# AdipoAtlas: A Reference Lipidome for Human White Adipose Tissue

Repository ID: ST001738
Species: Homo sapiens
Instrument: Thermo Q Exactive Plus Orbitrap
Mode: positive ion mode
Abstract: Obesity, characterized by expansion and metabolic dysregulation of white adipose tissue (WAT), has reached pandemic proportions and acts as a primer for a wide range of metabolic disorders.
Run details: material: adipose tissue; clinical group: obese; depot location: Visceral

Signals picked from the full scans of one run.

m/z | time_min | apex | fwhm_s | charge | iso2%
639.475 | 19.38 | 8.1e5 | 8 | 1 | -
601.518 | 19.38 | 7.2e5 | 16 | 1 | -
645.564 | 19.38 | 6.6e5 | 13 | - | -
875.622 | 19.38 | 5.9e5 | 16 | - | -
114.092 | 19.40 | 1.6e6 | 5 | - | -
102.092 | 19.43 | 2.4e6 | 6 | - | -
568.530 | 19.43 | 9.5e5 | 11 | 1 | -
311.258 | 19.43 | 9.5e5 | 13 | - | -
573.485 | 19.44 | 1.6e6 | 7 | 1 | -
146.980 | 19.45 | 3.5e6 | 33 | - | -
141.000 | 19.46 | 4.6e6 | 5 | - | -
226.951 | 19.46 | 1.3e6 | 13 | - | -
164.013 | 19.47 | 1.0e6 | 92 | - | -
159.011 | 19.49 | 2.0e6 | 4 | - | -
114.092 | 19.52 | 1.5e6 | 11 | - | -
628.551 | 19.53 | 1.1e6 | 7 | 1 | 27
575.501 | 19.53 | 5.4e5 | 9 | 1 | -
659.501 | 19.54 | 2.2e6 | 23 | - | -
831.694 | 19.54 | 1.1e6 | 6 | 1 | 22
596.561 | 19.54 | 7.1e5 | 7 | 1 | -
651.532 | 19.54 | 7.0e5 | 9 | 1 | -
781.593 | 19.54 | 7.0e5 | 7 | 1 | -
798.637 | 19.54 | 5.6e5 | 18 | - | -
580.566 | 19.54 | 5.5e5 | 7 | 1 | -
604.602 | 19.54 | 5.5e5 | 11 | - | -
780.589 | 19.56 | 1.4e6 | 9 | - | -
570.545 | 19.56 | 8.6e5 | 12 | 1 | -
159.011 | 19.58 | 2.1e6 | 8 | - | -
1238.049 | 19.58 | 1.1e6 | 13 | - | -
1242.063 | 19.58 | 8.5e5 | 12 | - | -
646.576 | 19.59 | 1.4e6 | 10 | 1 | -
936.704 | 19.59 | 6.9e5 | 9 | 1 | -
141.000 | 19.60 | 4.9e6 | 4 | - | -
644.590 | 19.60 | 6.6e5 | 11 | - | -
662.571 | 19.60 | 5.8e6 | 11 | 1 | 11
214.084 | 19.60 | 1.6e6 | 21 | - | -
215.096 | 19.60 | 5.5e5 | 10 | - | -
595.529 | 19.61 | 5.8e6 | 10 | 1 | 8
342.299 | 19.61 | 5.7e6 | 9 | - | -
619.518 | 19.61 | 4.0e6 | 15 | 1 | 4
645.533 | 19.61 | 3.0e6 | 16 | - | -
615.565 | 19.61 | 2.1e6 | 9 | 1 | -
624.555 | 19.61 | 1.7e6 | 11 | 1 | 9
662.511 | 19.61 | 1.7e6 | 17 | 1 | -
685.498 | 19.61 | 1.1e6 | 15 | - | -
668.530 | 19.61 | 1.0e6 | 15 | - | -
666.603 | 19.61 | 8.3e5 | 12 | 1 | -
341.305 | 19.61 | 7.9e5 | 11 | 1 | -
620.561 | 19.61 | 7.5e5 | 9 | 1 | -
621.545 | 19.62 | 2.3e6 | 11 | 1 | -
660.504 | 19.62 | 9.7e5 | 19 | - | -
341.296 | 19.62 | 6.1e5 | 10 | - | -
141.000 | 19.63 | 4.8e6 | 5 | - | -
118.065 | 19.63 | 2.3e6 | 114 | - | -
214.094 | 19.63 | 9.2e5 | 12 | - | -
643.588 | 19.64 | 4.9e6 | 10 | - | -
1214.040 | 19.64 | 7.3e5 | 13 | 1 | 33
1212.034 | 19.65 | 2.5e6 | 13 | - | -
594.545 | 19.65 | 2.4e6 | 10 | - | -
986.720 | 19.65 | 1.7e6 | 8 | 1 | 28
634.489 | 19.65 | 1.6e6 | 18 | 1 | -
337.273 | 19.65 | 1.2e6 | 12 | 1 | -
343.302 | 19.65 | 1.1e6 | 10 | - | -
593.502 | 19.65 | 5.9e5 | 12 | - | -
776.616 | 19.65 | 5.8e5 | 17 | 1 | -
667.527 | 19.66 | 2.0e6 | 16 | - | -
214.095 | 19.66 | 1.3e6 | 41 | - | -
552.571 | 19.66 | 1.2e6 | 7 | 1 | 13
569.514 | 19.66 | 1.1e6 | 9 | 1 | -
762.656 | 19.66 | 6.4e5 | 10 | 1 | -
159.011 | 19.66 | 2.4e6 | 6 | - | -
1239.053 | 19.66 | 1.1e6 | 12 | - | -
1186.018 | 19.66 | 8.9e5 | 10 | 1 | 50
1241.060 | 19.67 | 1.4e6 | 12 | - | -
599.501 | 19.67 | 7.5e5 | 11 | 1 | -
669.613 | 19.67 | 6.1e5 | 12 | - | -
1213.037 | 19.68 | 1.9e6 | 11 | - | -
595.548 | 19.68 | 9.7e5 | 10 | - | -
630.618 | 19.68 | 7.7e5 | 13 | - | -
508.509 | 19.68 | 6.4e5 | 9 | - | -
686.502 | 19.68 | 5.6e5 | 15 | - | -
591.496 | 19.69 | 5.9e6 | 16 | - | -
633.485 | 19.69 | 4.0e6 | 17 | - | -
761.653 | 19.69 | 1.2e6 | 11 | - | -
102.092 | 19.70 | 3.3e6 | 17 | - | -
580.594 | 19.71 | 1.9e6 | 8 | - | -
607.470 | 19.71 | 6.2e5 | 15 | - | -
214.084 | 19.73 | 1.5e6 | 10 | - | -
102.092 | 19.73 | 4.5e6 | 2 | - | -
592.499 | 19.73 | 2.2e6 | 16 | - | -
600.569 | 19.74 | 4.1e6 | 8 | 1 | 9
664.588 | 19.74 | 1.6e6 | 11 | 1 | -
288.922 | 19.74 | 7.2e5 | 21 | - | -
228.069 | 19.76 | 6.0e5 | 339 | - | -
832.240 | 19.76 | 5.5e5 | 9 | 1 | 53
159.011 | 19.78 | 2.0e6 | 3 | - | -
214.084 | 19.79 | 1.5e6 | 5 | - | -
114.092 | 19.81 | 1.7e6 | 37 | - | -
669.543 | 19.81 | 1.5e6 | 8 | 1 | 10
795.634 | 19.82 | 2.3e6 | 11 | 1 | 13
121.123 | 19.82 | 1.0e6 | 111 | - | -
730.574 | 19.83 | 3.1e6 | 11 | 1 | 12
226.951 | 19.83 | 1.5e6 | 11 | - | -
620.597 | 19.83 | 1.1e6 | 10 | 1 | 9
802.631 | 19.83 | 6.7e5 | 21 | 1 | 18
774.628 | 19.83 | 6.0e5 | 11 | - | -
149.023 | 19.84 | 2.4e6 | 25 | - | -
214.095 | 19.84 | 1.4e6 | 13 | - | -
994.715 | 19.84 | 7.8e5 | 9 | - | -
214.084 | 19.85 | 1.5e6 | 4 | - | -
158.154 | 19.85 | 9.5e5 | 116 | - | -
160.023 | 19.85 | 7.9e5 | 42 | - | -
159.011 | 19.87 | 2.2e6 | 9 | - | -
102.092 | 19.88 | 2.4e6 | 5 | - | -
214.085 | 19.88 | 1.4e6 | 3 | - | -
995.719 | 19.88 | 5.3e5 | 8 | - | -
159.030 | 19.89 | 1.2e6 | 40 | - | -
103.956 | 19.89 | 1.1e6 | 86 | - | -
794.603 | 19.89 | 7.8e5 | 19 | - | -
223.096 | 19.90 | 1.4e6 | 34 | - | -
214.095 | 19.90 | 1.4e6 | 14 | - | -
822.653 | 19.90 | 1.1e6 | 18 | - | -
752.556 | 19.90 | 7.2e5 | 10 | - | -
772.621 | 19.92 | 4.7e6 | 20 | - | -
146.980 | 19.92 | 3.5e6 | 36 | - | -
628.602 | 19.92 | 1.9e6 | 10 | 1 | 10
226.951 | 19.92 | 1.6e6 | 12 | - | -
684.569 | 19.92 | 1.2e6 | 8 | 1 | -
605.511 | 19.92 | 8.4e5 | 12 | 1 | -
177.055 | 19.93 | 2.8e6 | 48 | - | -
631.527 | 19.93 | 7.6e5 | 11 | 1 | -
646.613 | 19.94 | 6.2e6 | 9 | 1 | 11
141.000 | 19.94 | 5.2e6 | 19 | - | -
149.023 | 19.94 | 2.4e6 | 11 | - | -
215.089 | 19.95 | 1.6e6 | 16 | - | -
626.572 | 19.95 | 7.0e5 | 11 | 1 | -
1314.202 | 19.95 | 5.9e5 | 6 | 1 | 37
600.556 | 19.95 | 5.5e5 | 24 | - | -
102.092 | 19.98 | 2.2e6 | 3 | - | -
773.625 | 20.00 | 2.5e6 | 20 | - | -
821.650 | 20.00 | 2.1e6 | 18 | - | -
616.564 | 20.00 | 1.3e6 | 10 | - | -
746.605 | 20.00 | 9.0e5 | 21 | 1 | -
184.073 | 20.03 | 1.6e6 | 6 | - | -
617.567 | 20.03 | 6.4e5 | 9 | - | -
214.084 | 20.05 | 1.5e6 | 8 | - | -
149.023 | 20.05 | 2.2e6 | 4 | - | -
125.986 | 20.05 | 1.1e6 | 141 | - | -
774.636 | 20.06 | 2.9e6 | 17 | 1 | 13
159.011 | 20.06 | 2.2e6 | 2 | - | -
576.571 | 20.06 | 1.0e6 | 9 | 1 | -
594.582 | 20.07 | 2.4e6 | 9 | 1 | 9
836.167 | 20.07 | 1.2e6 | 10 | 1 | -
971.640 | 20.07 | 5.6e5 | 16 | 1 | -
159.011 | 20.10 | 2.3e6 | 11 | - | -
852.643 | 20.10 | 7.3e5 | 17 | - | -
904.656 | 20.11 | 1.7e6 | 17 | - | -
426.319 | 20.11 | 6.6e5 | 15 | 1 | -
851.640 | 20.12 | 1.5e6 | 16 | - | -
149.023 | 20.15 | 2.3e6 | 5 | - | -
620.597 | 20.17 | 3.6e6 | 10 | 1 | 10
903.653 | 20.17 | 2.8e6 | 16 | - | -
642.579 | 20.17 | 2.4e6 | 8 | 1 | 14
970.725 | 20.17 | 2.1e6 | 8 | 1 | -
602.587 | 20.17 | 1.2e6 | 10 | 1 | -
749.624 | 20.17 | 1.2e6 | 18 | - | -
920.710 | 20.17 | 6.4e5 | 9 | 1 | 23
626.572 | 20.17 | 8.3e5 | 11 | - | -
832.663 | 20.17 | 7.2e5 | 9 | 1 | 16
748.621 | 20.20 | 2.6e6 | 18 | - | -
121.123 | 20.20 | 9.0e5 | 11 | - | -
631.527 | 20.20 | 5.3e5 | 8 | 1 | -
839.699 | 20.23 | 7.1e5 | 14 | - | -
215.089 | 20.24 | 1.6e6 | 17 | - | -
184.073 | 20.25 | 2.4e6 | 7 | - | -
680.582 | 20.25 | 5.7e5 | 9 | - | -
823.660 | 20.26 | 5.9e5 | 13 | - | -
159.011 | 20.27 | 2.1e6 | 3 | - | -
103.956 | 20.27 | 1.1e6 | 5 | - | -
214.084 | 20.29 | 1.7e6 | 13 | - | -
822.657 | 20.29 | 1.0e6 | 15 | - | -
592.602 | 20.30 | 7.0e5 | 11 | 1 | -
102.092 | 20.31 | 3.7e6 | 29 | - | -
184.073 | 20.31 | 3.1e6 | 5 | 1 | -
141.000 | 20.33 | 5.0e6 | 28 | - | -
214.084 | 20.33 | 1.5e6 | 12 | - | -
159.011 | 20.34 | 2.1e6 | 3 | - | -
223.096 | 20.34 | 1.4e6 | 25 | - | -
125.986 | 20.35 | 1.1e6 | 2 | - | -
946.725 | 20.35 | 6.2e5 | 10 | - | -
810.151 | 20.37 | 1.1e6 | 11 | 1 | -
823.159 | 20.37 | 9.9e5 | 15 | - | -
146.980 | 20.37 | 2.9e6 | 2 | - | -
184.073 | 20.37 | 2.6e6 | 5 | - | -
816.647 | 20.37 | 1.8e6 | 17 | - | -
826.627 | 20.37 | 6.7e5 | 14 | 1 | -
827.699 | 20.38 | 1.9e6 | 14 | 1 | 20
103.956 | 20.38 | 9.0e5 | 5 | - | -
825.624 | 20.40 | 1.2e6 | 18 | - | -
784.666 | 20.40 | 6.1e5 | 10 | 1 | -
849.681 | 20.40 | 5.4e5 | 25 | - | -
878.641 | 20.41 | 1.3e6 | 17 | - | -
806.647 | 20.41 | 1.1e6 | 10 | - | -
214.095 | 20.42 | 1.6e6 | 37 | 1 | -
215.089 | 20.42 | 1.6e6 | 8 | - | -
877.637 | 20.43 | 2.6e6 | 19 | - | -
817.650 | 20.43 | 9.2e5 | 17 | - | -
508.545 | 20.43 | 6.2e5 | 9 | 1 | -
807.651 | 20.43 | 6.1e5 | 8 | 1 | -
159.011 | 20.48 | 2.2e6 | 9 | - | -
184.073 | 20.48 | 1.2e6 | 2 | - | -
214.084 | 20.49 | 1.8e6 | 21 | - | -
102.092 | 20.50 | 4.4e6 | 17 | - | -
651.532 | 20.50 | 6.1e5 | 10 | 1 | -
184.073 | 20.51 | 1.3e6 | 9 | - | -
141.000 | 20.54 | 5.2e6 | 17 | - | -
159.011 | 20.54 | 2.3e6 | 3 | - | -
617.490 | 20.55 | 5.3e5 | 9 | 1 | -
601.516 | 20.56 | 2.6e6 | 8 | 1 | -
596.561 | 20.56 | 1.6e6 | 10 | 1 | 6
223.096 | 20.56 | 1.4e6 | 8 | - | -
339.289 | 20.56 | 1.3e6 | 13 | 1 | -
790.632 | 20.56 | 8.0e5 | 21 | - | -
159.011 | 20.57 | 2.2e6 | 3 | - | -
815.699 | 20.59 | 1.7e6 | 11 | 1 | 18
661.537 | 20.59 | 6.8e5 | 8 | 1 | -
575.501 | 20.59 | 6.3e5 | 10 | 1 | -
837.681 | 20.59 | 6.2e5 | 9 | - | -
608.597 | 20.59 | 6.2e5 | 10 | 1 | -
313.273 | 20.59 | 6.2e5 | 19 | - | -
177.055 | 20.62 | 2.7e6 | 11 | - | -
159.011 | 20.62 | 2.3e6 | 2 | - | -
223.096 | 20.62 | 1.4e6 | 4 | - | -
654.615 | 20.62 | 4.2e6 | 10 | 1 | 13
671.558 | 20.62 | 2.0e6 | 10 | 1 | 8
666.603 | 20.62 | 1.6e6 | 10 | 1 | 14
656.582 | 20.62 | 1.1e6 | 10 | - | -
630.579 | 20.62 | 7.6e5 | 9 | 1 | 31
670.589 | 20.62 | 6.5e5 | 9 | - | -
223.096 | 20.65 | 1.3e6 | 2 | - | -
634.613 | 20.66 | 2.0e6 | 10 | - | -
164.013 | 20.66 | 9.9e5 | 73 | - | -
114.092 | 20.67 | 1.7e6 | 61 | - | -
598.577 | 20.67 | 9.1e5 | 9 | - | -
603.532 | 20.68 | 1.6e6 | 11 | 1 | 7
223.096 | 20.68 | 1.4e6 | 5 | - | -
149.023 | 20.68 | 2.8e6 | 48 | - | -
214.094 | 20.68 | 1.1e6 | 14 | - | -
635.616 | 20.68 | 9.9e5 | 8 | 1 | -
605.550 | 20.69 | 3.4e6 | 9 | 1 | 9
656.595 | 20.69 | 3.1e6 | 8 | 1 | 10
647.549 | 20.69 | 8.4e5 | 10 | 1 | -
616.602 | 20.69 | 6.7e5 | 9 | 1 | -
146.980 | 20.70 | 3.2e6 | 21 | - | -
159.011 | 20.72 | 2.4e6 | 10 | - | -
619.527 | 20.74 | 3.2e6 | 11 | 1 | -
226.951 | 20.74 | 2.3e6 | 34 | - | -
614.572 | 20.74 | 1.7e6 | 11 | 1 | 9
661.516 | 20.74 | 1.7e6 | 10 | 1 | 7
579.534 | 20.74 | 1.6e6 | 10 | 1 | 6
160.023 | 20.74 | 7.7e5 | 11 | - | -
577.517 | 20.75 | 8.8e5 | 10 | 1 | -
214.084 | 20.75 | 1.6e6 | 10 | - | -
125.986 | 20.75 | 1.2e6 | 36 | - | -
159.030 | 20.75 | 1.2e6 | 24 | - | -
341.305 | 20.75 | 5.6e5 | 11 | 1 | -
580.602 | 20.77 | 5.5e5 | 11 | 1 | -
214.095 | 20.81 | 1.4e6 | 13 | - | -
223.096 | 20.81 | 1.4e6 | 5 | - | -
103.956 | 20.81 | 1.0e6 | 41 | - | -
159.011 | 20.82 | 2.2e6 | 3 | - | -
644.574 | 20.82 | 5.6e5 | 10 | - | -
628.600 | 20.83 | 4.6e6 | 9 | 1 | -
177.055 | 20.84 | 2.8e6 | 17 | - | -
789.685 | 20.84 | 1.3e6 | 13 | 1 | 17
166.011 | 20.84 | 5.4e5 | 188 | - | -
146.980 | 20.87 | 3.3e6 | 131 | - | -
160.023 | 20.88 | 7.9e5 | 17 | - | -
223.096 | 20.89 | 1.4e6 | 2 | - | -
630.618 | 20.90 | 1.7e6 | 10 | 1 | 10
648.629 | 20.91 | 6.0e6 | 10 | 1 | 9
686.584 | 20.91 | 1.1e6 | 11 | 1 | 11
158.154 | 20.91 | 9.5e5 | 74 | - | -
820.663 | 20.91 | 6.6e5 | 11 | 1 | 16
1318.233 | 20.91 | 5.6e5 | 7 | 1 | 47
214.084 | 20.93 | 1.5e6 | 7 | - | -
223.096 | 20.94 | 1.4e6 | 3 | - | -
825.672 | 20.94 | 6.4e5 | 15 | 1 | -
159.011 | 20.94 | 2.5e6 | 15 | - | -
823.666 | 20.97 | 5.0e6 | 15 | 1 | -
540.293 | 20.98 | 7.0e5 | 13 | 1 | -
892.656 | 20.98 | 5.3e5 | 13 | 1 | -
891.653 | 21.00 | 1.1e6 | 15 | - | -
125.986 | 21.02 | 1.2e6 | 8 | - | -
223.096 | 21.03 | 1.5e6 | 6 | - | -
141.000 | 21.04 | 4.9e6 | 7 | - | -
149.023 | 21.06 | 2.8e6 | 13 | - | -
214.085 | 21.06 | 1.5e6 | 4 | - | -
160.023 | 21.08 | 7.9e5 | 9 | - | -
214.084 | 21.10 | 1.8e6 | 4 | - | -
644.595 | 21.11 | 5.0e6 | 11 | 1 | 10
622.613 | 21.11 | 3.4e6 | 10 | - | -
604.602 | 21.11 | 1.2e6 | 10 | - | -
682.598 | 21.11 | 1.1e6 | 9 | 1 | 12
687.553 | 21.11 | 5.5e5 | 12 | 1 | 14
660.569 | 21.12 | 6.3e5 | 11 | 1 | -
141.000 | 21.13 | 5.0e6 | 7 | - | -
118.065 | 21.13 | 2.0e6 | 48 | - | -
623.616 | 21.14 | 1.5e6 | 11 | - | -
648.629 | 21.15 | 4.9e6 | 10 | 1 | 12
630.618 | 21.15 | 1.7e6 | 8 | - | -
1292.217 | 21.15 | 5.5e5 | 7 | 1 | 35
125.986 | 21.16 | 1.1e6 | 3 | - | -
223.096 | 21.17 | 1.5e6 | 5 | - | -
159.011 | 21.18 | 2.4e6 | 10 | - | -
671.614 | 21.19 | 3.2e6 | 12 | - | -
214.095 | 21.19 | 1.3e6 | 9 | - | -
125.986 | 21.19 | 1.2e6 | 6 | - | -
631.621 | 21.19 | 6.9e5 | 10 | 1 | -
214.084 | 21.21 | 1.9e6 | 12 | - | -
226.951 | 21.25 | 2.9e6 | 18 | 1 | -
149.023 | 21.29 | 2.6e6 | 10 | - | -
125.986 | 21.29 | 1.2e6 | 17 | - | -
177.055 | 21.30 | 3.2e6 | 31 | - | -
620.634 | 21.31 | 3.7e6 | 9 | 1 | 11
642.616 | 21.31 | 1.9e6 | 8 | 1 | 11
841.715 | 21.31 | 9.9e5 | 19 | 1 | -
834.679 | 21.32 | 1.2e6 | 10 | - | -
141.000 | 21.34 | 5.1e6 | 7 | - | -
226.951 | 21.36 | 2.1e6 | 2 | - | -
835.682 | 21.36 | 6.2e5 | 9 | 1 | -
214.084 | 21.37 | 1.9e6 | 7 | - | -
105.954 | 21.37 | 5.5e5 | 122 | - | -
214.095 | 21.38 | 1.5e6 | 10 | - | -
223.096 | 21.39 | 1.5e6 | 4 | - | -
853.655 | 21.40 | 8.8e5 | 12 | - | -
905.669 | 21.41 | 2.3e6 | 16 | - | -
214.084 | 21.42 | 1.6e6 | 7 | - | -
160.023 | 21.42 | 7.5e5 | 42 | - | -
838.183 | 21.43 | 5.8e5 | 11 | - | -
226.951 | 21.45 | 2.0e6 | 6 | - | -
906.672 | 21.45 | 1.4e6 | 12 | - | -
164.013 | 21.45 | 1.1e6 | 131 | - | -
184.073 | 21.45 | 8.2e5 | 18 | - | -
103.956 | 21.47 | 9.3e5 | 4 | - | -
177.055 | 21.50 | 3.0e6 | 8 | - | -
159.011 | 21.50 | 2.3e6 | 5 | - | -
223.096 | 21.50 | 1.6e6 | 6 | - | -
102.092 | 21.51 | 3.3e6 | 12 | - | -
869.720 | 21.51 | 1.1e6 | 18 | 1 | -
843.704 | 21.51 | 6.5e5 | 11 | 1 | 21
226.951 | 21.55 | 2.3e6 | 6 | - | -
685.617 | 21.56 | 7.7e5 | 9 | - | -
705.543 | 21.56 | 6.4e5 | 9 | 1 | -
177.055 | 21.58 | 3.1e6 | 7 | - | -
214.084 | 21.58 | 1.8e6 | 15 | - | -
658.610 | 21.58 | 2.9e6 | 10 | 1 | 10
684.613 | 21.58 | 1.7e6 | 10 | - | -
689.569 | 21.58 | 1.4e6 | 10 | 1 | -
715.584 | 21.58 | 9.9e5 | 14 | 1 | 14
636.629 | 21.59 | 1.7e6 | 10 | 1 | 12
710.629 | 21.59 | 1.1e6 | 23 | 1 | -
618.618 | 21.59 | 5.5e5 | 10 | - | -
223.096 | 21.60 | 1.5e6 | 9 | - | -
125.986 | 21.60 | 1.1e6 | 22 | - | -
895.736 | 21.64 | 1.2e6 | 32 | 1 | -
186.044 | 21.64 | 1.2e6 | 214 | - | -
890.780 | 21.64 | 5.6e5 | 31 | 1 | -
118.065 | 21.67 | 2.0e6 | 68 | - | -
145.017 | 21.68 | 8.8e5 | 123 | - | -
159.011 | 21.70 | 2.6e6 | 9 | - | -
223.096 | 21.70 | 1.6e6 | 5 | - | -
757.574 | 21.71 | 5.4e5 | 16 | 1 | 17
170.066 | 21.72 | 7.0e5 | 296 | - | -
177.055 | 21.73 | 3.1e6 | 10 | - | -
741.600 | 21.73 | 1.5e6 | 13 | 1 | 12
736.644 | 21.73 | 1.4e6 | 12 | 1 | 13
829.714 | 21.73 | 8.9e5 | 28 | - | -
634.649 | 21.74 | 5.2e6 | 8 | 1 | 11
102.092 | 21.74 | 3.6e6 | 10 | 1 | -
656.631 | 21.74 | 2.9e6 | 9 | 1 | -
647.558 | 21.74 | 8.9e5 | 10 | 1 | 13
608.634 | 21.74 | 5.4e5 | 8 | - | -
149.023 | 21.77 | 2.8e6 | 24 | - | -
215.089 | 21.79 | 1.7e6 | 96 | - | -
103.956 | 21.79 | 1.0e6 | 46 | - | -
223.096 | 21.81 | 1.5e6 | 6 | - | -
141.000 | 21.83 | 5.3e6 | 26 | - | -
214.085 | 21.83 | 1.7e6 | 2 | - | -
214.095 | 21.83 | 1.6e6 | 15 | - | -
159.011 | 21.88 | 2.5e6 | 7 | - | -
177.055 | 21.90 | 3.3e6 | 5 | - | -
145.017 | 21.90 | 7.9e5 | 112 | - | -
223.096 | 21.92 | 1.6e6 | 2 | - | -
177.055 | 21.93 | 3.4e6 | 4 | - | -
793.631 | 21.94 | 7.7e5 | 10 | - | -
788.675 | 21.94 | 6.3e5 | 10 | 1 | -
102.092 | 21.95 | 2.8e6 | 6 | - | -
767.615 | 21.95 | 8.2e5 | 13 | 1 | 18
160.023 | 21.96 | 7.9e5 | 12 | - | -
